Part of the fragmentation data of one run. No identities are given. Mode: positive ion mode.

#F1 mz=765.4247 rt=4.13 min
89.058 / 14
90.061 / 2
131.069 / 3
133.084 / 26
155.068 / 2
177.110 / 14
221.139 / 3
239.147 / 3
261.134 / 2
265.161 / 2
283.170 / 2
287.143 / 2
305.155 / 4
309.193 / 2
349.183 / 3
371.228 / 2
375.199 / 2
393.208 / 4
415.254 / 3
416.270 / 2
419.232 / 2
420.224 / 2
437.247 / 2
463.254 / 3
481.265 / 3
503.269 / 2
507.282 / 2
525.286 / 2
618.326 / 2
754.425 / 6
754.932 / 4
755.421 / 3
762.408 / 8
762.927 / 10
763.428 / 6
765.415 / 100

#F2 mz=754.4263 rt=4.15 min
89.058 / 74
133.085 / 100
134.088 / 14
175.092 / 9
177.110 / 64
199.093 / 8
217.105 / 15
221.138 / 9
243.123 / 9
261.130 / 13
265.168 / 20
283.175 / 8
287.150 / 13
305.155 / 23
309.189 / 7
327.202 / 9
331.182 / 10
349.181 / 27
371.223 / 11
393.210 / 28
415.249 / 9
416.257 / 7
420.241 / 7
437.237 / 20
463.246 / 7
481.262 / 24
507.278 / 8
525.291 / 10
569.319 / 13
609.305 / 7
613.347 / 12
657.367 / 9
701.394 / 9
751.898 / 11
752.392 / 8
754.427 / 27

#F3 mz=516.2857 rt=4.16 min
89.059 / 92
90.059 / 19
111.043 / 23
133.084 / 100
144.077 / 20
177.111 / 97
199.096 / 24
221.140 / 32
229.154 / 20
243.119 / 23
261.129 / 20
283.176 / 13
303.167 / 13
305.156 / 34
349.181 / 37
393.208 / 57
437.238 / 94
459.224 / 23
481.264 / 53
482.262 / 20
503.249 / 12
514.769 / 15

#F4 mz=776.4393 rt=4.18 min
89.058 / 45
133.084 / 100
155.068 / 9
177.081 / 7
177.112 / 29
178.113 / 7
217.099 / 9
221.137 / 25
243.120 / 7
261.134 / 15
283.169 / 7
287.149 / 16
305.158 / 19
327.204 / 9
331.179 / 12
333.194 / 6
349.187 / 13
371.220 / 7
375.199 / 7
393.208 / 22
394.210 / 7
415.192 / 7
415.224 / 8
437.238 / 15
459.276 / 8
481.258 / 17
507.276 / 13
525.286 / 8
569.317 / 15
570.321 / 7
614.337 / 9
765.456 / 7
773.918 / 10
774.409 / 8
774.908 / 10
776.440 / 13

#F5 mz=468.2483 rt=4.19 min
180.105 / 6
285.159 / 18
343.164 / 18
344.171 / 100
345.174 / 28
468.243 / 5

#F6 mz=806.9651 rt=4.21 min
73.065 / 12
83.047 / 11
89.059 / 33
95.048 / 9
133.084 / 100
134.089 / 9
177.111 / 34
221.140 / 21
265.164 / 22
283.173 / 20
287.147 / 11
303.171 / 12
331.175 / 14
349.183 / 10
350.186 / 12
357.186 / 10
375.201 / 10
393.213 / 19
419.229 / 8
429.179 / 10
459.291 / 10
463.255 / 11
481.246 / 9
507.278 / 11
525.289 / 14
526.513 / 8
569.311 / 9
591.342 / 9
676.229 / 9
684.635 / 8
777.451 / 9
798.460 / 31
799.453 / 9
804.420 / 10

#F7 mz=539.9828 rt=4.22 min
87.042 / 4
89.058 / 69
91.050 / 6
99.045 / 5
111.043 / 8
113.056 / 13
124.082 / 5
133.085 / 100
134.088 / 11
144.076 / 6
155.068 / 5
166.089 / 5
177.111 / 33
179.114 / 7
180.099 / 10
195.121 / 6
201.109 / 9
239.145 / 8
261.131 / 9
283.170 / 8
287.146 / 7
305.152 / 7
327.197 / 5
371.228 / 9
393.209 / 7
401.711 / 5
419.252 / 5
459.213 / 5
474.114 / 5
525.009 / 4
525.297 / 9

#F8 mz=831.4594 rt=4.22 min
89.058 / 14
133.083 / 36
135.078 / 5
139.076 / 5
177.112 / 18
195.121 / 5
201.115 / 6
221.135 / 9
265.163 / 6
296.152 / 6
349.188 / 9
415.247 / 6
433.209 / 8
459.282 / 8
463.261 / 6
481.263 / 6
503.305 / 8
507.281 / 13
538.998 / 5
569.315 / 7
820.977 / 5
821.456 / 7
828.436 / 7
828.965 / 8
829.017 / 10
829.477 / 16
831.456 / 100

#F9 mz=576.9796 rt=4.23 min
89.057 / 9
131.068 / 7
133.084 / 26
137.054 / 5
144.075 / 6
155.068 / 5
177.111 / 15
208.095 / 4
210.119 / 8
305.154 / 5
337.175 / 5
349.179 / 6
393.200 / 9
415.188 / 6
437.236 / 9
463.252 / 5
481.262 / 13
525.291 / 11
547.263 / 6
569.310 / 11
574.640 / 28
574.962 / 28
575.308 / 13
576.973 / 100

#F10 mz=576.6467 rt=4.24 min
87.047 / 10
89.058 / 81
133.084 / 61
134.089 / 11
177.108 / 22
179.107 / 8
261.129 / 14
263.139 / 10
277.109 / 9
287.146 / 21
305.160 / 13
349.178 / 10
350.186 / 10
393.213 / 14
422.972 / 8
437.236 / 11
439.208 / 11
481.259 / 24
525.286 / 23
526.277 / 10
559.991 / 9
574.279 / 9
574.639 / 16
574.974 / 41
576.645 / 100

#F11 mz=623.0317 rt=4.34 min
125.990 / 3
287.946 / 4
289.942 / 4
331.951 / 7
333.947 / 3
351.958 / 5
393.967 / 17
413.979 / 9
415.972 / 11
455.987 / 14
457.986 / 3
475.992 / 14
477.989 / 33
478.976 / 4
540.005 / 75
541.012 / 8
558.015 / 21
623.032 / 100

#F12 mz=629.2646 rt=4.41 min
223.095 / 8
302.157 / 6
343.163 / 37
344.164 / 19
366.151 / 6
381.112 / 29
382.123 / 8
383.127 / 7
386.120 / 6
399.121 / 48
400.125 / 13
401.128 / 9
462.210 / 7
463.214 / 6
466.238 / 7
467.241 / 13
468.166 / 5
505.199 / 11
506.195 / 80
507.203 / 26
508.203 / 12
524.208 / 13
525.216 / 9
591.316 / 35
592.312 / 11
593.320 / 6
622.036 / 7
626.133 / 5
629.262 / 100

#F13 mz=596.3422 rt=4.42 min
343.164 / 45
344.170 / 100
345.171 / 47
346.174 / 6
468.246 / 17
469.253 / 15
470.258 / 5
593.329 / 28
594.334 / 9

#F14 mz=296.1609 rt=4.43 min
96.079 / 9
110.059 / 25
124.074 / 100
125.082 / 43
126.090 / 9
136.075 / 13
164.067 / 16
180.100 / 10
211.124 / 8
212.127 / 8
225.137 / 7
269.123 / 5
271.141 / 11
283.142 / 12
285.157 / 31
286.160 / 5

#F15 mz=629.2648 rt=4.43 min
180.101 / 6
303.172 / 5
321.157 / 6
343.164 / 59
344.175 / 7
345.167 / 5
365.148 / 8
366.151 / 5
377.133 / 5
381.112 / 32
381.217 / 7
382.116 / 16
383.124 / 8
387.133 / 5
399.122 / 30
400.127 / 21
401.136 / 7
415.666 / 5
462.201 / 8
466.241 / 10
468.230 / 6
505.191 / 13
506.192 / 67
507.156 / 7
507.203 / 22
508.210 / 7
512.205 / 7
591.316 / 34
593.332 / 10
613.301 / 6
622.029 / 17
627.143 / 5
629.262 / 100

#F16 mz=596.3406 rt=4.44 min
343.164 / 45
344.170 / 100
345.172 / 48
346.175 / 6
468.246 / 15
469.252 / 13
470.262 / 8
593.328 / 29
594.331 / 10

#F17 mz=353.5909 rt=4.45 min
106.026 / 31
124.038 / 100
124.072 / 13
188.066 / 6
230.039 / 6
237.110 / 7
294.989 / 5
351.174 / 8

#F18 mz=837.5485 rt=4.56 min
373.275 / 6
429.261 / 85
430.266 / 24
431.275 / 100
432.276 / 19

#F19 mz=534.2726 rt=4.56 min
147.113 / 6
319.238 / 5
337.253 / 6
393.211 / 18
394.220 / 6
411.221 / 55
412.224 / 14
427.218 / 6
429.230 / 97
430.236 / 25
445.225 / 21
446.230 / 5
447.189 / 4
447.240 / 100
448.244 / 22
463.237 / 13
464.249 / 8
465.255 / 39
466.253 / 13
467.258 / 5
481.243 / 22
482.246 / 8
483.263 / 31
483.364 / 9
484.268 / 4
493.246 / 14
511.250 / 6

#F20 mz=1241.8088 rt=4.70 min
429.261 / 100
430.264 / 26
431.271 / 4
629.386 / 10
629.891 / 7
630.393 / 5
835.533 / 87
836.538 / 46
837.545 / 9

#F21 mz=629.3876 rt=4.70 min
223.094 / 8
325.256 / 6
329.146 / 12
335.232 / 4
353.211 / 4
353.247 / 16
354.255 / 7
371.257 / 16
389.266 / 27
407.279 / 12
408.233 / 5
417.245 / 25
417.748 / 14
426.251 / 100
426.755 / 48
427.254 / 15
429.266 / 11
430.264 / 9
620.385 / 5
620.876 / 10
627.279 / 5
629.390 / 23

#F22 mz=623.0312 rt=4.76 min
269.936 / 4
331.954 / 4
351.958 / 4
353.956 / 5
393.968 / 10
413.975 / 7
415.973 / 9
455.986 / 13
475.992 / 13
477.988 / 27
540.005 / 70
541.008 / 6
558.019 / 25
623.030 / 100

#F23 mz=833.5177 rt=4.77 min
427.245 / 100
428.247 / 24
429.258 / 35
430.268 / 7

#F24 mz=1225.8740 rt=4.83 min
355.262 / 28
356.267 / 7
373.273 / 100
374.276 / 26
391.283 / 37
392.287 / 10
781.561 / 5
799.572 / 22
800.575 / 12
815.569 / 5
817.583 / 80
818.587 / 44
819.590 / 12

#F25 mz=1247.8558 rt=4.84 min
373.276 / 4
429.260 / 31
430.263 / 8
431.276 / 75
432.279 / 20
449.288 / 5
632.410 / 6
632.915 / 7
837.549 / 10
838.557 / 5
839.565 / 100
840.568 / 50
841.570 / 17

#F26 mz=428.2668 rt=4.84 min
213.163 / 5
319.245 / 4
337.252 / 12
355.262 / 100
356.264 / 18
373.272 / 12
411.217 / 6

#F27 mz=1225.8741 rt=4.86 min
355.262 / 30
356.268 / 13
373.272 / 100
374.277 / 32
391.283 / 43
392.287 / 9
799.574 / 27
800.575 / 15
801.583 / 7
815.567 / 8
816.565 / 5
817.581 / 68
818.587 / 44
819.598 / 7

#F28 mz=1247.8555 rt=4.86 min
429.260 / 46
430.266 / 17
431.277 / 87
432.282 / 21
449.278 / 6
837.545 / 10
838.549 / 5
839.566 / 100
840.566 / 54
841.578 / 10
842.568 / 6

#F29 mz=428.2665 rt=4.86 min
241.191 / 4
259.166 / 4
337.256 / 11
354.249 / 4
355.262 / 100
356.266 / 13
357.271 / 5
373.275 / 15
374.281 / 5

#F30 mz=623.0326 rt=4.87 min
133.085 / 5
289.944 / 5
331.952 / 5
351.960 / 5
353.956 / 5
393.972 / 14
395.970 / 5
413.976 / 8
415.968 / 10
455.986 / 15
457.984 / 5
475.992 / 13
477.987 / 29
540.004 / 83
541.007 / 9
558.014 / 21
623.031 / 100

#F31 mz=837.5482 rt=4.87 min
355.265 / 4
427.243 / 7
429.261 / 100
430.265 / 29
431.276 / 56
432.279 / 19

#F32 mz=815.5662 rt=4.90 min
335.236 / 7
353.246 / 28
354.250 / 8
355.261 / 32
356.266 / 7
371.257 / 77
372.260 / 21
373.271 / 22
374.274 / 6
389.268 / 100
390.272 / 27
391.277 / 6
407.277 / 57
408.281 / 13

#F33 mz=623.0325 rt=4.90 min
331.954 / 4
351.957 / 5
393.968 / 16
413.974 / 7
414.983 / 4
415.971 / 8
455.987 / 20
475.992 / 14
477.986 / 25
540.006 / 82
541.006 / 8
558.017 / 31
623.030 / 100

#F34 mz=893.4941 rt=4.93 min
80.947 / 4
213.122 / 4
357.156 / 4
369.241 / 4
387.253 / 11
389.261 / 6
405.267 / 6
427.242 / 20
428.248 / 4
431.274 / 4
449.226 / 40
450.228 / 11
451.254 / 7
453.224 / 5
484.789 / 4
485.203 / 100
486.204 / 45
487.208 / 54
488.218 / 18
489.225 / 10
490.228 / 4
847.483 / 4
848.478 / 4
849.477 / 7
853.492 / 7
853.529 / 8
890.421 / 4

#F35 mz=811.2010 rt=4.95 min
106.027 / 18
369.240 / 4
387.253 / 32
388.254 / 7
389.264 / 5
405.263 / 59
406.103 / 3
406.266 / 14
407.274 / 8
565.136 / 3
688.171 / 6
811.201 / 100

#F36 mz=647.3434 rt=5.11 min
234.112 / 34
236.129 / 8
344.179 / 6
356.695 / 5
359.193 / 8
381.179 / 21
382.186 / 7
385.176 / 7
397.172 / 33
398.180 / 17
399.190 / 57
400.192 / 10
451.248 / 7
504.251 / 8
522.260 / 100
523.264 / 34
524.269 / 22
525.278 / 5
647.344 / 21

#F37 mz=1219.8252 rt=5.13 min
353.246 / 17
354.249 / 4
371.257 / 7
389.268 / 44
390.270 / 11
407.278 / 7
795.541 / 10
796.543 / 4
813.552 / 100
814.555 / 51
815.557 / 15

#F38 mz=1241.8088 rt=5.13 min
424.305 / 7
425.309 / 4
429.261 / 25
430.264 / 7
835.534 / 100
836.537 / 53
837.542 / 16

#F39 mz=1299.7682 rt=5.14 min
429.260 / 4
487.219 / 39
488.222 / 7
489.219 / 10
835.535 / 22
836.538 / 19
837.546 / 6
857.518 / 9
893.493 / 100
894.495 / 47
895.493 / 45
896.496 / 15

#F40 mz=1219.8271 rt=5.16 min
353.246 / 16
371.257 / 8
389.268 / 43
390.271 / 12
407.278 / 100
408.282 / 25
409.285 / 5
795.539 / 6
813.552 / 71
814.554 / 35
815.562 / 10

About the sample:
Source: Homo sapiens
Acquired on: maXis
Study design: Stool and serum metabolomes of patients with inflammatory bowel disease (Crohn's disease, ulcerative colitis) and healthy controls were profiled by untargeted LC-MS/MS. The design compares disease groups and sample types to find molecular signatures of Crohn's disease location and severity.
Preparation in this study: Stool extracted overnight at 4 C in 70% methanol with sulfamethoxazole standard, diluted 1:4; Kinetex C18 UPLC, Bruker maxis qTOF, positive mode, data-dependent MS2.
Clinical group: ulcerative colitis
Material: feces
Title: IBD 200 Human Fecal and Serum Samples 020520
